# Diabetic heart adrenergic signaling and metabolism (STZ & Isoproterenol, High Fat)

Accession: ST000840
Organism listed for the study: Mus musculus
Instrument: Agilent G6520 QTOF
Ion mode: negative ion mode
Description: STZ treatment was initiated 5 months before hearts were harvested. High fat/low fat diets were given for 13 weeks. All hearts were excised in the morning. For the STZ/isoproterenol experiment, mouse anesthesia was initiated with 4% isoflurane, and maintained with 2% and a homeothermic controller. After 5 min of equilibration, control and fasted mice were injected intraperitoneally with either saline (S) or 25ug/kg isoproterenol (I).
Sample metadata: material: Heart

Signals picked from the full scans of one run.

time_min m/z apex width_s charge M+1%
11.46 285.098 1.2e3 44 - -
11.46 421.225 7.3e2 18 - -
11.48 177.040 8.6e2 31 - -
11.48 449.288 7.3e2 36 - -
11.49 389.131 8.3e2 10 - -
11.49 488.274 8.3e2 15 - -
11.49 164.977 7.6e2 7 - -
11.51 101.026 1.2e3 16 - -
11.51 331.104 1.0e3 30 - -
11.51 248.042 9.0e2 7 - -
11.53 234.921 8.8e2 25 - -
11.53 473.279 8.5e2 19 - -
11.54 347.093 1.6e3 28 - -
11.54 200.890 7.1e2 38 - -
11.54 527.273 7.0e2 22 - -
11.58 267.000 8.5e2 15 - -
11.58 161.845 6.9e2 13 - -
11.59 233.044 1.0e3 18 - -
11.61 517.271 8.9e2 10 - -
11.63 316.064 1.0e3 64 - -
11.63 1005.011 7.2e2 23 - -
11.64 959.974 1.5e3 484 - -
11.64 174.060 1.3e3 137 - -
11.64 135.896 8.8e2 97 - -
11.64 486.252 8.5e2 37 - -
11.64 193.057 7.2e2 19 - -
11.66 407.281 1.2e3 30 - -
11.66 331.270 8.3e2 30 - -
11.66 341.031 7.8e2 8 - -
11.68 367.239 7.7e2 6 - -
11.69 390.133 7.9e2 24 - -
11.71 195.812 1.8e3 158 - -
11.71 255.234 1.7e3 125 - -
11.71 160.843 1.6e3 186 - -
11.71 276.051 1.4e3 67 - -
11.71 501.264 9.2e2 13 - -
11.71 246.901 9.0e2 19 - -
11.71 406.163 7.3e2 8 - -
11.73 132.869 1.2e3 29 - -
11.73 521.111 7.5e2 21 - -
11.73 531.284 7.2e2 23 - -
11.73 661.368 6.9e2 14 - -
11.74 317.099 1.1e3 16 - -
11.74 331.106 1.1e3 14 - -
11.76 444.244 8.9e2 8 - -
11.76 230.916 7.5e2 9 - -
11.76 161.842 7.3e2 26 - -
11.76 465.140 7.1e2 10 - -
11.78 211.080 1.2e3 34 - -
11.78 472.247 1.1e3 14 - -
11.78 367.242 9.6e2 36 - -
11.78 172.831 9.6e2 29 - -
11.78 233.043 8.2e2 7 - -
11.79 502.254 7.4e2 18 - -
11.79 164.977 6.9e2 13 - -
11.79 304.171 6.9e2 8 - -
11.79 471.256 6.9e2 21 - -
11.81 177.038 8.1e2 14 - -
11.81 474.248 7.4e2 9 - -
11.84 347.093 1.6e3 36 - -
11.84 637.209 1.3e3 55 - -
11.84 432.266 1.0e3 31 - -
11.86 289.066 9.7e2 15 - -
11.86 503.269 9.3e2 8 - -
11.86 444.136 9.3e2 57 - -
11.86 463.272 7.0e2 6 - -
11.86 404.231 6.8e2 6 - -
11.87 519.112 1.4e3 105 - -
11.87 391.283 1.1e3 11 - -
11.89 285.100 1.1e3 53 - -
11.89 444.237 8.1e2 18 - -
11.89 257.821 8.0e2 55 - -
11.89 449.284 7.7e2 15 - -
11.92 223.047 8.8e2 24 - -
11.92 463.279 7.5e2 5 - -
11.94 138.942 9.2e2 12 - -
11.94 431.182 7.4e2 31 - -
11.96 199.806 1.3e3 84 - -
11.96 329.092 1.2e3 9 - -
11.96 358.156 7.8e2 32 - -
11.96 253.013 6.8e2 13 - -
11.97 211.078 1.2e3 9 - -
11.97 331.104 1.1e3 27 - -
11.99 489.279 1.5e3 19 - -
11.99 317.096 1.0e3 40 - -
11.99 415.176 7.9e2 39 - -
11.99 673.367 7.9e2 90 - -
11.99 333.102 6.9e2 10 - -
12.01 288.068 1.1e3 79 - -
12.02 402.141 8.9e2 69 - -
12.02 475.291 7.8e2 19 - -
12.02 193.054 6.9e2 32 - -
12.04 389.124 8.4e2 13 - -
12.04 332.100 8.4e2 8 - -
12.04 581.366 7.3e2 49 - -
12.06 543.289 7.1e2 19 - -
12.06 527.278 7.0e2 43 - -
12.07 444.242 9.8e2 7 - -
12.07 502.260 9.0e2 22 - -
12.07 390.130 8.7e2 24 - -
12.07 331.269 7.4e2 14 - -
12.09 529.288 1.1e3 106 - -
12.09 165.040 9.3e2 8 - -
12.11 388.134 1.3e3 144 - -
12.11 316.065 9.9e2 44 - -
12.11 98.954 7.8e2 25 - -
12.12 341.034 8.6e2 76 - -
12.12 204.915 8.4e2 8 - -
12.12 161.845 7.5e2 7 - -
12.12 431.175 7.3e2 10 - -
12.14 233.000 1.1e3 10 - -
12.14 444.132 7.8e2 5 - -
12.14 332.105 7.6e2 9 - -
12.16 162.840 1.4e3 168 - -
12.16 517.277 1.0e3 28 - -
12.16 434.296 8.1e2 11 - -
12.16 471.261 7.1e2 10 - -
12.16 460.232 7.0e2 21 - -
12.17 164.980 7.5e2 35 - -
12.17 462.262 7.1e2 9 - -
12.19 196.904 8.8e2 40 - -
12.19 406.162 8.6e2 48 - -
12.19 463.276 7.8e2 16 - -
12.21 326.031 1.2e3 95 - -
12.21 404.231 7.7e2 10 - -
12.21 358.158 6.9e2 12 - -
12.22 472.250 1.1e3 36 - -
12.22 271.100 1.1e3 10 - -
12.22 168.837 1.1e3 106 - -
12.22 474.246 7.2e2 6 - -
12.22 268.902 6.8e2 21 - -
12.24 673.356 9.5e2 15 - -
12.26 461.276 1.6e3 58 - -
12.26 275.106 9.2e2 19 - -
12.26 432.262 8.9e2 14 - -
12.26 617.348 7.9e2 22 - -
12.26 402.136 7.8e2 12 - -
12.27 161.843 1.0e3 47 - -
12.29 112.016 8.4e2 8 - -
12.29 195.907 7.4e2 35 - -
12.31 232.998 1.3e3 14 - -
12.31 502.254 8.6e2 19 - -
12.31 176.897 8.3e2 27 - -
12.32 521.112 9.4e2 87 - -
12.32 637.349 7.6e2 31 - -
12.34 488.273 1.2e3 64 - -
12.34 233.044 9.2e2 41 - -
12.34 177.037 9.0e2 21 - -
12.34 531.290 8.9e2 72 - -
12.37 489.275 1.6e3 7 - -
12.37 473.282 1.1e3 11 - -
12.37 444.132 8.5e2 6 - -
12.37 402.146 8.1e2 7 - -
12.37 275.054 7.7e2 18 - -
12.37 361.189 7.1e2 12 - -
12.39 391.285 9.3e2 22 - -
12.39 519.277 7.2e2 15 - -
12.39 192.069 6.9e2 17 - -
12.41 673.370 9.9e2 7 - -
12.41 297.083 9.3e2 21 - -
12.42 515.283 1.3e3 67 - -
12.42 289.067 1.0e3 12 - -
12.42 486.253 1.0e3 59 - -
12.42 475.292 6.8e2 9 - -
12.44 255.824 8.2e2 62 - -
12.44 223.047 7.3e2 19 - -
12.44 711.941 7.0e2 53 - -
12.46 444.239 8.5e2 10 - -
12.46 390.132 7.7e2 13 - -
12.46 371.122 7.3e2 17 - -
12.46 828.990 7.1e2 39 - -
12.46 180.929 7.0e2 14 - -
12.47 283.264 1.1e3 35 - -
12.47 250.983 1.0e3 73 - -
12.47 272.885 8.7e2 51 - -
12.47 291.102 7.0e2 13 - -
12.49 272.885 1.2e3 37 - -
12.49 389.129 9.6e2 37 - -
12.49 390.253 8.5e2 36 - -
12.50 233.046 8.5e2 9 - -
12.50 257.818 7.1e2 11 - -
12.52 691.977 9.4e2 80 - -
12.52 446.244 7.7e2 9 - -
12.52 617.344 7.5e2 17 - -
12.52 505.264 7.2e2 10 - -
12.54 317.093 9.0e2 8 - -
12.54 288.071 8.2e2 4 - -
12.54 196.903 8.0e2 19 - -
12.54 404.230 6.9e2 14 - -
12.55 211.079 1.1e3 14 - -
12.55 421.224 9.0e2 17 - -
12.55 304.068 7.7e2 18 - -
12.57 416.269 9.0e2 66 - -
12.57 367.244 7.4e2 21 - -
12.57 263.009 6.9e2 11 - -
12.59 372.133 9.9e2 52 - -
12.59 474.246 7.0e2 11 - -
12.60 517.281 9.9e2 5 - -
12.62 329.095 1.1e3 122 - -
12.62 432.261 8.7e2 6 - -
